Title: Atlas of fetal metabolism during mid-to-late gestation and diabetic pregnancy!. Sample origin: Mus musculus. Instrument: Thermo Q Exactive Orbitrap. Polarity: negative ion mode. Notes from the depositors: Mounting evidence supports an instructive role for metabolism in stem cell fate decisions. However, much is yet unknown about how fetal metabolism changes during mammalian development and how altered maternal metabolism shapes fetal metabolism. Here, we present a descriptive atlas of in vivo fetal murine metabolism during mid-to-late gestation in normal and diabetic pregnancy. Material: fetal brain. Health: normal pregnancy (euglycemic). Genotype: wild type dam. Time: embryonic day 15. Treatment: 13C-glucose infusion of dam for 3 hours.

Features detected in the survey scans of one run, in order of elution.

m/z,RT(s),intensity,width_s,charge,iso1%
284.884,1128,6.0e4,27,-,-
115.015,1128,4.6e4,38,-,-
134.924,1128,3.3e4,45,-,-
138.896,1128,2.5e4,38,-,-
718.602,1128,2.4e4,41,-,-
96.983,1128,2.3e4,24,-,-
118.970,1128,2.2e4,27,-,-
94.969,1128,2.0e4,158,-,-
116.971,1132,2.3e5,24,-,-
177.930,1132,2.1e5,27,-,-
458.754,1132,2.0e5,31,-,-
116.962,1132,1.8e5,34,-,-
496.709,1132,1.8e5,48,-,-
238.897,1132,1.6e5,24,-,-
512.683,1132,1.3e5,38,-,-
430.738,1132,1.3e5,31,-,-
520.754,1132,1.3e5,31,-,-
116.961,1132,1.3e5,41,-,-
301.827,1132,1.3e5,20,-,-
422.796,1132,1.2e5,24,-,-
160.926,1132,1.1e5,34,-,-
72.961,1132,1.1e5,27,-,-
72.974,1132,1.0e5,17,-,-
160.969,1132,1.0e5,20,-,-
596.665,1132,9.0e4,51,-,-
285.853,1132,8.6e4,27,-,-
160.955,1132,8.6e4,34,-,-
160.893,1132,8.0e4,17,-,-
658.665,1132,7.7e4,41,-,-
72.951,1132,7.5e4,17,-,-
116.964,1132,7.5e4,31,-,-
154.893,1132,7.1e4,27,-,-
340.812,1132,6.7e4,20,-,-
160.954,1132,6.5e4,34,-,-
150.958,1132,6.5e4,58,-,-
620.710,1132,6.2e4,31,-,-
416.762,1132,6.1e4,31,-,-
236.897,1132,5.9e4,20,-,-
198.829,1132,5.9e4,13,-,-
376.809,1132,5.8e4,24,-,-
97.963,1132,5.8e4,31,-,-
154.934,1132,5.7e4,24,-,-
179.909,1132,5.7e4,24,-,-
154.907,1132,5.5e4,24,-,-
612.639,1132,5.5e4,55,-,-
119.000,1132,5.4e4,34,-,-
236.762,1132,4.9e4,17,-,-
176.937,1132,4.8e4,38,-,-
154.863,1132,4.7e4,17,-,-
244.892,1132,4.7e4,20,-,-
314.850,1132,4.5e4,72,-,-
440.768,1132,4.3e4,21,-,-
130.974,1132,4.1e4,38,-,-
158.910,1132,3.9e4,24,-,-
95.974,1132,3.3e4,27,-,-
622.708,1132,3.1e4,27,-,-
341.819,1132,3.1e4,21,-,-
384.840,1132,3.1e4,20,-,-
303.825,1132,3.0e4,24,-,-
240.862,1132,2.9e4,14,-,-
220.920,1132,2.9e4,27,-,-
179.928,1132,2.9e4,27,-,-
378.768,1132,2.9e4,24,-,-
834.532,1132,2.7e4,34,-,-
586.673,1132,2.7e4,31,-,-
118.942,1132,2.7e4,27,-,-
160.957,1132,2.7e4,34,-,-
224.882,1132,2.6e4,27,-,-
302.856,1132,2.6e4,14,-,-
635.651,1132,2.6e4,17,-,-
365.965,1132,2.6e4,31,-,-
220.798,1132,2.5e4,24,-,-
240.895,1132,2.5e4,20,-,-
139.991,1132,2.5e4,24,-,-
508.731,1132,2.3e4,48,-,-
650.594,1132,2.3e4,45,-,-
736.575,1132,2.1e4,34,-,-
780.602,1132,2.0e4,45,-,-
638.655,1132,1.8e4,27,-,-
620.676,1132,1.8e4,41,-,-
376.770,1135,2.3e5,20,-,-
242.894,1135,2.1e5,27,-,-
536.727,1135,1.9e5,27,-,-
115.974,1135,1.9e5,34,-,-
414.764,1135,1.9e5,34,-,-
474.727,1135,1.9e5,34,-,-
256.869,1135,1.7e5,27,-,-
97.982,1135,1.6e5,34,-,-
240.856,1135,1.5e5,24,-,-
400.814,1135,1.3e5,27,-,-
558.710,1135,1.2e5,34,1,26
232.904,1135,1.2e5,34,-,-
360.860,1135,1.2e5,27,-,-
134.968,1135,1.2e5,38,-,-
382.842,1135,1.1e5,31,-,-
172.916,1135,1.1e5,96,-,-
174.923,1135,1.0e5,27,-,-
159.005,1135,9.3e4,41,-,-
98.947,1135,9.0e4,27,-,-
636.683,1135,9.0e4,55,-,-
